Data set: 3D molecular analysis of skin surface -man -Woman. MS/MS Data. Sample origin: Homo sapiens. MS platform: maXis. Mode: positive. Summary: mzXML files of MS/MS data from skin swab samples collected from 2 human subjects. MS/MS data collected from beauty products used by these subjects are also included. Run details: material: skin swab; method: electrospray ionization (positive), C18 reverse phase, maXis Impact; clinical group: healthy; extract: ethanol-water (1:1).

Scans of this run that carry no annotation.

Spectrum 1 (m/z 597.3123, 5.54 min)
153.1307:269 209.0453:298 226.1340:283 234.1076:333 241.1364:312 244.0442:340 283.1431:276 286.8964:333 299.2644:269 377.2581:397 399.1855:347 427.2107:291 450.9981:319 595.3477:999

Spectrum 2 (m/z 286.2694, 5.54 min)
112.1138:146 135.1208:135 138.0844:135 214.0583:135 215.1721:123 222.0937:126 226.1220:149 235.1625:172 247.2322:112 251.2668:126 266.1352:129 267.9207:126 268.2665:999 269.2617:258

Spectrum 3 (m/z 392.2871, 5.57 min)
182.8852:638 192.1071:566 196.1725:505 202.1779:662 209.1536:590 317.6666:578 336.3078:541 341.2129:505 347.1837:541 353.2176:614 365.6999:638 389.7377:566 390.2447:999 390.6773:578

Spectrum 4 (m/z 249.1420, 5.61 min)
88.0395:728 91.0547:999 101.8904:711 117.0648:559 134.0331:846 137.0221:423 163.1458:711 169.9237:644 175.1101:508 207.0748:661 210.0872:440 221.9689:626 231.1355:677 247.1287:508

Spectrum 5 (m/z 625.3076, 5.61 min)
97.1140:646 139.0729:717 198.2128:599 245.1436:587 305.1668:564 309.2063:611 318.2970:635 441.2406:599 529.2853:576 545.9258:752 554.2302:635 604.6631:564 623.2748:916 623.3284:999

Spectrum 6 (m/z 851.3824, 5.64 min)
127.8635:119 159.0433:110 243.0901:102 245.0646:127 303.1277:127 308.8982:134 311.1726:139 317.2585:112 432.0615:110 437.1943:999 438.2029:375 562.3514:117 609.3015:110 654.8443:124

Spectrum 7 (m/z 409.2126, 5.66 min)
116.0697:872 239.0818:920 256.1069:999 257.0410:634 280.0863:698 296.1968:682 303.1531:698 322.2266:761 322.8843:603 343.2154:634 349.2371:682 360.8891:841 407.1292:650 407.2409:666

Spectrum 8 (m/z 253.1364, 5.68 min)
113.0766:479 113.1084:506 121.0978:520 153.0245:639 169.1228:693 185.1042:626 195.1172:826 198.1117:706 211.0979:466 219.2195:546 229.9899:573 235.1803:626 237.1776:999 251.1496:626

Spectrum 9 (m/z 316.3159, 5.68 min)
101.8903:731 105.0322:714 106.0833:785 149.0643:607 179.0962:731 223.1356:999 229.1515:981 270.9618:625 277.8358:660 279.2358:981 282.2924:749 297.2598:642 300.2867:803 311.9279:731

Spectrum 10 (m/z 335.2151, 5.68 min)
135.0534:160 140.8742:152 160.9970:114 178.8992:139 181.0888:156 220.1369:160 224.1357:114 257.1304:232 276.1597:194 333.1614:236 333.2034:139 333.3284:148 335.2193:999

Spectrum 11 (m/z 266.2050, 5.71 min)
99.9690:686 153.1628:744 154.1249:529 183.1009:823 205.1435:529 226.0982:549 227.0869:999 247.2042:568 249.2173:705 250.2206:470 251.1660:862 251.2291:686 257.0641:686 264.0905:725

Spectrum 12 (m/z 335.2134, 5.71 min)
125.0950:166 184.1069:150 201.1296:142 223.2135:221 224.8908:179 225.1087:175 244.2900:237 280.1737:216 296.1464:166 297.2365:142 301.6899:191 332.3198:166 333.1667:142 335.2169:999

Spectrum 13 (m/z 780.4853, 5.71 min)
249.0508:442 298.1088:480 313.1673:442 323.2144:403 329.7379:577 351.2085:394 365.1361:605 435.2789:403 437.1932:999 437.3492:432 438.2036:528 439.1993:471 675.4496:471 700.2015:413

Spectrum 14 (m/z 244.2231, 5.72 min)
95.1064:471 101.0226:198 107.0905:509 113.0982:424 135.0533:999 161.8600:415 165.1634:245 183.1685:415 189.1836:396 226.2182:377 227.1970:415 228.2062:452 230.1296:434

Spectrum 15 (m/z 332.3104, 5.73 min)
89.9549:603 149.0552:678 199.1588:697 226.1434:980 241.1956:886 259.9509:754 267.0229:490 277.2070:452 279.2354:980 296.2906:528 298.1642:999 315.2068:905 330.1902:697 330.2770:811

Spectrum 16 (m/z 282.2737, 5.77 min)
121.1046:277 123.1192:296 131.0088:342 142.1577:251 165.1604:264 170.9918:296 185.1262:290 185.9286:271 195.1147:277 217.0768:322 220.9289:245 252.2716:999 253.2614:425 257.2521:380

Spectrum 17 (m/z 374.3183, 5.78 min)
135.1207:657 154.0852:614 188.0952:600 195.1036:900 255.2289:999 259.1230:671 261.1003:542 263.0755:528 275.1754:842 302.1807:728 302.8696:628 326.2663:528 333.1545:571 356.2316:542

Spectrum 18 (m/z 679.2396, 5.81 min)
149.0616:331 174.8547:188 277.2823:198 337.1032:856 362.3277:232 364.6729:184 365.1321:999 366.1419:539 366.2329:235 367.2490:228 453.2575:191 521.2205:198 524.7480:191 526.2719:191

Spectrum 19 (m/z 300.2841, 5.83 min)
104.0696:138 105.0343:125 105.0791:161 158.1084:125 183.1705:148 247.2067:161 251.8598:138 252.2675:154 264.2693:128 270.3336:125 280.1997:161 282.2820:999 283.2813:270 284.2992:132

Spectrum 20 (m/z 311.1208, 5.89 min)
123.0840:518 135.0861:481 137.1061:691 142.9389:678 149.0622:580 163.1104:999 179.0966:493 250.1418:543 275.2025:518 277.2197:777 281.8418:604 293.2226:802 294.2483:567 309.1371:543

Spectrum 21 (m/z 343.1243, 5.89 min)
105.0324:485 106.0507:403 137.0922:328 163.0838:999 164.0676:321 170.0796:410 207.1037:306 217.1943:306 292.1558:425 301.1734:492 318.1774:432 319.1725:313 327.2595:432 327.3099:321

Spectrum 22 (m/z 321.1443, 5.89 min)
105.0732:296 121.0631:296 159.0562:491 198.1402:406 226.2298:313 247.2385:313 280.2602:364 284.2024:305 301.1611:322 301.2047:364 311.1908:347 319.2177:999 319.2670:483 319.3328:322

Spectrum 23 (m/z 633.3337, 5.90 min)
109.0622:384 331.1705:384 336.9655:384 337.1098:777 338.1109:470 343.1263:580 354.6708:452 503.6638:393 531.3255:393 592.2529:418 621.3293:401 628.5139:393 631.2636:999 631.3892:555

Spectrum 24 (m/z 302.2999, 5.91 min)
137.1109:130 137.1365:142 153.0938:127 193.1958:136 224.1482:160 229.0618:127 245.1525:118 254.2837:121 255.2879:139 266.2792:181 268.2892:157 284.2946:999 285.3041:332 300.2948:121

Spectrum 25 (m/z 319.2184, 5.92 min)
134.0933:287 135.0527:308 147.1125:267 165.1325:356 167.9192:424 175.1526:294 187.1086:233 263.2373:280 294.8428:233 300.1754:342 301.1958:246 301.2303:329 317.2144:335 319.2222:999

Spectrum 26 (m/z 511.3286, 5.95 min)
119.0891:787 165.0912:787 189.1118:960 211.1386:845 222.0875:691 240.2406:787 264.7210:749 328.1633:884 399.2168:749 413.2122:864 437.3068:884 459.2475:864 470.1452:999 493.3402:806

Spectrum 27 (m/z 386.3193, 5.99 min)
163.8891:239 206.1651:233 209.0471:255 233.2008:201 269.2482:423 273.1189:228 281.2604:228 283.0591:233 289.1390:250 343.1321:630 344.1376:337 345.1286:233 384.3615:277 386.3236:999

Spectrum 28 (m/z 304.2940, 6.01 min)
123.0817:362 155.1892:407 172.0998:451 179.8352:354 193.2012:513 194.0792:371 199.1360:433 212.2392:999 216.0723:469 238.2860:380 249.9938:451 263.1402:362 272.1300:469 284.2911:663

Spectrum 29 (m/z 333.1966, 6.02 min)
84.0355:712 105.0712:516 134.8826:253 284.2997:299 289.1020:230 299.1232:344 315.2027:172 316.2000:459 327.2198:448 331.1942:999 331.2357:585

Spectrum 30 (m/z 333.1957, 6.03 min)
85.0236:263 105.0324:426 107.0862:418 204.9011:333 228.2129:349 253.1633:263 255.0828:294 265.1360:279 275.1688:279 284.2862:240 317.2200:349 331.1305:271 331.3334:263 333.2000:999

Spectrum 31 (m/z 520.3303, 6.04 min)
124.9983:337 144.9909:331 161.0933:252 184.0797:452 245.1336:252 279.1583:273 315.1673:321 337.2650:242 359.1904:242 496.8482:337 502.3215:321 517.2571:310 517.3261:615 520.3372:999

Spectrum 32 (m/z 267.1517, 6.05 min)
132.0086:661 142.0889:711 147.1221:677 148.8338:695 148.8994:796 179.1499:745 187.1084:661 195.0870:728 223.2163:999 233.1918:559 251.1911:643 252.2047:779 265.1366:661 265.1803:576

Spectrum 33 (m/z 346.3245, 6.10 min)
106.0364:301 109.1018:339 179.1447:327 196.9095:320 267.2633:282 269.2191:256 279.1952:288 298.3116:327 310.3036:288 310.3314:314 311.2654:256 323.8337:314 328.3225:999 329.3193:269

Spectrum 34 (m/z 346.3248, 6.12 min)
95.0927:174 96.8612:133 105.0671:171 165.1324:152 183.9178:139 210.1048:187 275.8991:136 281.2874:158 293.3170:133 310.3094:262 311.3137:342 312.2345:183 328.3249:999 329.3257:218

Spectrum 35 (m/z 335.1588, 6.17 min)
94.9103:205 133.0305:144 273.1388:223 293.2078:217 302.2223:162 304.1249:66 319.2402:126 333.2043:999 333.2527:199

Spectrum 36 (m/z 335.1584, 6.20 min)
117.0239:487 181.1988:525 189.1667:243 215.0989:346 224.0972:500 243.2052:653 253.2169:487 254.2124:448 261.1485:500 277.1797:666 293.2144:435 301.3059:448 315.1723:500 333.2015:999

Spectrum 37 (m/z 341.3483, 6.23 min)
75.9508:134 105.0312:140 110.1017:127 111.0057:144 125.0902:134 163.0714:127 271.7816:150 276.1432:134 290.3448:137 296.2896:356 317.6592:176 327.0753:127 339.2515:483 341.3532:999

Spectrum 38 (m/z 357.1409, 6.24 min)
121.1044:206 136.9334:215 168.2000:179 241.0864:166 296.2928:193 297.1568:228 305.1665:166 314.1848:170 315.1879:184 332.1920:233 332.3080:206 335.1295:166 355.1476:999 355.2475:206

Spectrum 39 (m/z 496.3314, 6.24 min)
124.9999:197 139.0165:135 169.1668:172 310.9900:128 331.1842:166 355.0712:147 377.0447:191 387.2070:125 443.1534:125 477.7492:135 478.3280:122 480.3892:132 481.4105:122 496.3386:999

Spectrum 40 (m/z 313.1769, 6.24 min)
117.0561:462 132.0936:405 145.0050:415 147.1121:396 149.0553:877 151.1517:434 155.0723:500 169.1538:405 171.1243:481 220.9084:481 247.2004:547 251.1401:396 275.1947:396 313.1789:999

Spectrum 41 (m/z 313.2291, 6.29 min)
107.0985:66 117.0674:70 125.0881:67 141.0918:69 149.0590:242 155.0205:79 167.0844:73 171.0137:78 192.9025:67 203.1810:66 285.1511:87 295.2719:81 311.2187:79 313.2334:999

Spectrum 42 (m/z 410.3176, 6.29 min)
132.1023:395 186.9967:450 211.0693:417 223.0913:494 243.1711:428 308.3217:428 317.0001:659 341.2020:461 351.1559:406 354.7792:417 359.7224:395 388.0187:428 393.1756:406 405.1604:999

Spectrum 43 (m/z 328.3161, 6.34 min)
126.9783:169 128.8421:156 184.8445:143 199.0402:156 217.1206:216 253.1566:216 270.8375:195 271.2339:143 281.3039:160 285.2906:182 292.3050:199 309.2552:169 310.3094:999 311.3119:441

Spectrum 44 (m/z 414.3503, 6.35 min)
91.0509:249 105.0343:208 163.9628:199 164.1515:167 229.0492:199 295.2576:366 296.2671:203 354.1344:235 372.8710:199 391.7833:226 397.3181:217 410.9213:199 412.3104:176 414.3562:999

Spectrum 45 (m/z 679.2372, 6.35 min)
125.0012:235 179.1096:219 315.8846:235 337.1059:908 338.1059:208 350.1418:192 355.1614:208 359.2994:198 365.1381:999 366.1490:219 371.1628:208 433.2787:240 652.5596:278 677.2985:240

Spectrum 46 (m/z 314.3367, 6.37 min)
97.1020:170 105.0362:204 131.0564:162 149.0654:230 169.0942:157 180.0696:170 197.1267:191 199.0417:183 232.1438:204 257.1274:221 269.1300:221 277.1758:166 277.2057:183 314.3400:999

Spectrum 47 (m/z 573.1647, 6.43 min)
149.0237:999 263.0888:617 282.1729:875 303.2303:777 305.2195:727 306.0929:666 327.8828:604 361.0453:653 365.1334:691 401.1208:653 464.2353:678 467.5088:641 528.2839:592 571.2778:629

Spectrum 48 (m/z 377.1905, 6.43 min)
123.0818:73 139.0802:66 145.8527:91 163.0725:76 223.0619:65 287.0213:68 297.0753:75 297.2404:999 297.2881:88 298.2442:224 339.1687:75 339.2164:80 353.1844:61 357.2470:76

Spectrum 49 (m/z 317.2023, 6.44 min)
96.0618:596 103.0854:789 135.1162:736 141.0707:789 149.0626:596 150.0612:613 155.0604:666 175.1210:719 223.8295:631 275.9356:719 281.9957:596 286.9539:631 297.2263:701 311.7776:999

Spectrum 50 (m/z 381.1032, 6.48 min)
105.0364:344 183.1007:389 243.9352:422 246.0755:377 256.1392:333 305.1843:500 311.2221:444 322.2379:477 335.2976:300 337.2356:488 375.2233:355 379.1157:422 379.2431:588 381.1069:999

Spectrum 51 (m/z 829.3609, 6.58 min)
130.1084:50 175.1525:48 269.1831:50 297.2891:46 320.2903:47 341.2648:46 367.2878:55 391.2485:55 408.2848:54 487.2321:999 488.2321:278 489.2365:106 497.2834:51 825.9324:53

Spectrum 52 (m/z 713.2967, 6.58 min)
77.8991:110 142.9587:127 223.8830:107 309.1938:118 333.1729:114 365.1337:999 366.1389:579 367.1441:393 368.1440:130 371.1646:402 372.1686:156 372.2840:105 710.9652:103 711.4072:170

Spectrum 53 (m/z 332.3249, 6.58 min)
91.0583:999 106.0548:786 111.1150:914 157.8011:552 233.8215:892 236.1708:829 257.1470:701 291.1667:595 294.2211:680 314.1436:786 321.1565:297 330.1753:935 330.2765:531 330.3416:446

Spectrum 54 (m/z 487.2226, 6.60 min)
222.9697:662 227.1109:532 240.9789:825 264.0064:586 314.2888:640 354.7272:521 365.1424:771 383.1563:793 406.1717:532 419.1746:673 425.1935:564 442.1891:999 444.1938:521 485.3361:554

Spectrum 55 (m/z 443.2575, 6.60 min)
97.1063:119 133.0833:112 156.0608:134 195.1198:175 211.7902:117 213.2381:121 255.1295:130 316.2179:108 363.3143:999 365.2972:114 366.2336:104 401.2244:106 419.1371:112 419.1858:177

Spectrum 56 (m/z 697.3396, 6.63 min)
126.1098:263 233.1371:223 366.1495:197 370.2436:193 371.1633:999 372.1709:386 373.1475:197 479.2914:188 522.3395:223 663.7786:197 687.3832:206 693.4818:456 694.6104:223 695.4110:223

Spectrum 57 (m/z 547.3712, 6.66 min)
191.0108:882 247.8207:649 250.8283:782 266.1350:865 305.1704:683 313.1669:649 343.1717:782 349.2711:949 431.8468:766 472.3058:832 485.7310:649 513.8134:683 544.3600:649 545.3403:999

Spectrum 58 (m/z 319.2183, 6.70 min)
97.0218:216 201.1602:190 229.1938:190 239.1301:233 243.1150:216 243.2268:174 275.1586:161 279.1879:148 280.2198:161 298.8130:165 301.2021:212 303.2262:178 317.2076:411 319.2230:999

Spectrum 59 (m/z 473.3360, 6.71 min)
165.0862:210 166.0978:251 168.8150:225 203.1043:200 245.1582:205 251.0520:205 320.1652:205 341.0033:230 379.6544:241 399.1890:246 435.8762:246 452.1395:271 471.3458:318 473.3427:999

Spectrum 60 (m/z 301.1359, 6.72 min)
110.0266:672 112.1136:865 191.1840:807 245.0710:942 245.0928:577 247.2391:692 248.2469:634 255.0953:711 258.1306:922 259.1516:749 263.0882:596 263.2238:692 265.0709:999 285.2397:672

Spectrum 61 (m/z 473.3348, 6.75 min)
144.0815:807 182.1028:711 185.1153:807 202.8605:711 207.1464:749 210.1133:826 230.0022:749 249.2641:711 319.1085:788 333.8959:999 369.3286:730 382.7127:807 424.1715:711 433.7183:692

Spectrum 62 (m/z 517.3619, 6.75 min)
228.7783:467 235.1348:413 249.1886:413 365.1179:511 379.2552:391 387.2153:511 411.3171:565 417.2113:434 434.2034:424 479.1168:456 481.3631:413 495.9610:434 513.2371:434 515.3771:999

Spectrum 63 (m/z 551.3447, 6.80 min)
172.0683:427 188.0656:384 232.1200:376 277.1830:470 299.1780:444 310.0083:384 404.2113:453 459.2349:453 462.2716:384 473.3409:999 474.3564:418 509.3250:564 523.8594:393 549.3384:393

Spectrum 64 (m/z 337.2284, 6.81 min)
139.1036:711 193.0768:977 201.0703:755 219.0108:755 243.0472:999 255.7191:755 273.1817:977 297.1815:600 308.3184:777 321.1244:910 321.2457:644 322.8284:711 334.7332:910 335.1266:910

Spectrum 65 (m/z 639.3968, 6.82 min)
128.0416:184 171.0612:191 215.0700:181 305.1776:181 337.2375:280 411.2489:188 539.4186:329 551.9280:205 553.2968:404 556.4615:198 561.4006:999 562.3961:787 563.2497:202 623.4219:248

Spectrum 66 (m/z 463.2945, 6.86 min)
117.0884:308 133.0854:503 188.1054:314 287.2094:390 289.8634:352 316.2123:396 373.1785:320 373.2083:320 373.7054:314 433.3035:333 457.3026:609 457.7983:999 458.2881:346 458.8337:327

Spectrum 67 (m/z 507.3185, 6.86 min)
177.1110:945 213.2259:558 294.2104:999 389.0147:666 395.2221:558 410.0139:548 421.2117:730 468.2779:601 468.3010:773 468.7929:666 469.3082:558 475.7981:569 499.3572:634 504.4135:880

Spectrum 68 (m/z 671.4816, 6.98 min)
133.0858:547 177.1096:480 178.1192:226 213.2213:233 221.1357:193 257.2489:284 301.2750:238 309.1857:193 333.7214:148 340.1807:163 371.2233:163 503.3099:281 605.4274:999 606.4184:271

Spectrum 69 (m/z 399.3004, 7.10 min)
116.8517:241 123.1125:189 203.8339:194 219.0223:189 249.1917:228 283.2606:358 311.2940:999 312.2907:254 325.1202:189 352.1783:198 361.2299:224 379.2783:215 381.3316:202 397.1675:194

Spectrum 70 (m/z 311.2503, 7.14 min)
95.0849:613 121.1025:841 123.1215:789 137.1322:613 149.9846:701 189.1915:648 195.1788:631 214.1865:911 252.8405:841 256.8311:631 271.2541:824 272.2909:718 309.1462:999 309.2006:806

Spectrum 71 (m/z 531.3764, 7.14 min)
123.1149:458 167.0408:500 213.1072:437 254.1492:562 319.8523:666 364.1946:500 366.7135:551 368.1060:447 371.7656:500 469.3393:458 469.9992:489 489.3923:479 518.2039:468 529.3466:999

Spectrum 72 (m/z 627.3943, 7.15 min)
265.9145:241 297.1841:657 298.1808:251 299.2006:627 325.1422:410 325.1963:999 325.2296:444 326.2017:246 352.2844:232 357.2807:232 541.4295:285 624.4215:348 625.0657:294 625.3184:241

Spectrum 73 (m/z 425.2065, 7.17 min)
83.8677:337 149.1326:348 209.1739:281 224.1241:337 240.1606:253 312.2589:292 365.1751:269 369.1643:337 373.8098:253 385.1811:999 386.1817:275 390.7995:258 406.9493:258 411.9513:247

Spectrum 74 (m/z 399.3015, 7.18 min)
129.0207:637 150.1990:500 157.0192:449 217.0386:487 244.8685:724 249.2168:474 261.1806:437 279.1680:487 285.1759:724 311.3010:999 364.1068:574 383.2540:487 388.4263:599 397.3410:525

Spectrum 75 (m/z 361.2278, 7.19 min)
163.0746:159 164.0801:219 189.1584:229 203.0901:199 226.9606:239 241.1237:184 291.1459:234 295.2218:174 297.1743:179 318.2521:169 323.1315:204 323.2209:214 329.2279:184 361.2328:999

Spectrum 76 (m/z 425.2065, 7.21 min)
302.1805:569 308.3215:544 325.2422:556 343.1937:594 365.1900:708 366.1872:556 368.2353:657 369.1487:620 383.1960:645 385.1795:999 386.1826:721 389.2937:620 405.3405:569 406.2587:544

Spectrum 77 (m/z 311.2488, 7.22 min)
93.0790:721 95.0576:721 156.0083:536 192.8913:703 209.0097:592 209.1536:869 210.8726:999 270.0553:832 287.1084:795 288.0569:684 295.1431:592 309.1188:592 309.1782:610 309.2002:795

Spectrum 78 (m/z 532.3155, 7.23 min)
98.0026:584 120.0817:542 190.9916:500 206.2052:489 227.1257:638 283.0726:478 305.9464:510 311.2866:999 312.2892:606 320.2937:542 382.8414:553 391.1262:489 529.3652:722 530.4906:616

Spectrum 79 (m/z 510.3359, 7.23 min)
130.1537:293 135.1161:261 191.1759:277 285.1747:251 311.2929:999 327.2015:397 375.2620:267 395.2820:256 430.3973:356 431.4045:261 436.3338:330 455.3111:324 475.2996:256 508.3575:335

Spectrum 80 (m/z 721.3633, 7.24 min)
133.0970:171 135.0721:175 239.0885:171 270.9786:171 281.0904:179 323.0244:175 367.2089:179 419.2629:171 453.1985:205 507.2657:194 601.4232:999 602.4102:313 633.3479:183 719.3937:339

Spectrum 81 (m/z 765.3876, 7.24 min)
198.9225:704 235.2051:513 264.9966:577 269.1764:615 280.0869:589 319.1975:628 367.2242:525 368.2012:577 385.1699:551 563.3627:525 634.8866:551 645.4519:999 663.4633:513 763.4600:833

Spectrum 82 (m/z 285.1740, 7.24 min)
111.1171:883 167.1436:999 171.0907:465 184.1688:883 187.1628:953 189.1586:790 206.2035:999 209.1825:976 224.2076:697 225.2668:697 242.1976:651 243.2301:930 247.2352:860 283.1463:744

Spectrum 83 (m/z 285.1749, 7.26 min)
113.0598:132 126.1052:100 128.1271:143 139.1011:86 149.1301:96 178.1654:46 193.1845:132 194.1927:96 224.2111:175 226.9037:185 265.2558:143 283.1524:410 285.1791:999

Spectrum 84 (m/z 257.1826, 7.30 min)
95.0867:126 155.1765:88 184.1524:107 188.9777:112 209.1477:22 215.1689:52 219.2078:85 223.1089:107 233.0608:129 257.1841:999

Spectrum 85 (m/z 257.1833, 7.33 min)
127.9019:460 147.1196:392 149.1350:392 159.1289:411 175.1155:421 176.1178:304 189.1291:999 197.0294:362 215.1137:451 233.1492:451

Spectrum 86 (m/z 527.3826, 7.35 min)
206.8746:150 230.0145:193 273.1821:282 328.2021:196 351.2941:162 437.2200:147 439.3492:156 469.3066:178 509.4068:267 510.4101:260 524.3203:233 525.1910:190 525.3781:190 527.3890:999

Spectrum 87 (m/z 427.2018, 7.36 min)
142.9391:690 211.2141:535 213.1653:474 285.9330:422 303.7988:453 307.9376:453 311.2912:721 330.2765:525 384.2037:443 385.1550:999 385.1628:505 409.3460:474 425.2188:690 425.2905:762

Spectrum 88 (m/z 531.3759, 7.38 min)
179.1285:757 215.8675:681 274.1595:711 300.1360:832 301.1783:742 313.2269:727 387.2391:893 399.2968:696 429.3112:651 429.3401:757 453.3343:772 523.4910:666 529.2388:999 529.3505:787

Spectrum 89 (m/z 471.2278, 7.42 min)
123.1282:762 135.0931:881 142.9452:728 159.0638:711 160.9520:694 163.0826:711 195.1289:694 233.1859:864 325.1208:779 391.1817:678 408.2516:762 451.3514:999 455.2054:728 461.0544:983

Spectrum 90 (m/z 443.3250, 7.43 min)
95.0365:701 165.0405:671 242.9232:701 311.2883:999 312.2944:820 329.2899:760 367.6709:671 377.2744:626 384.8891:566 387.1571:686 399.2534:611 428.3018:611 441.2526:686 441.3408:611

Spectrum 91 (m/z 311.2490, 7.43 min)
144.8688:655 150.8219:868 151.1178:770 154.8671:868 155.0083:622 161.8268:819 253.2458:737 264.7378:737 278.0191:622 294.1870:737 305.8353:819 305.9954:999 309.1259:786 309.1999:655
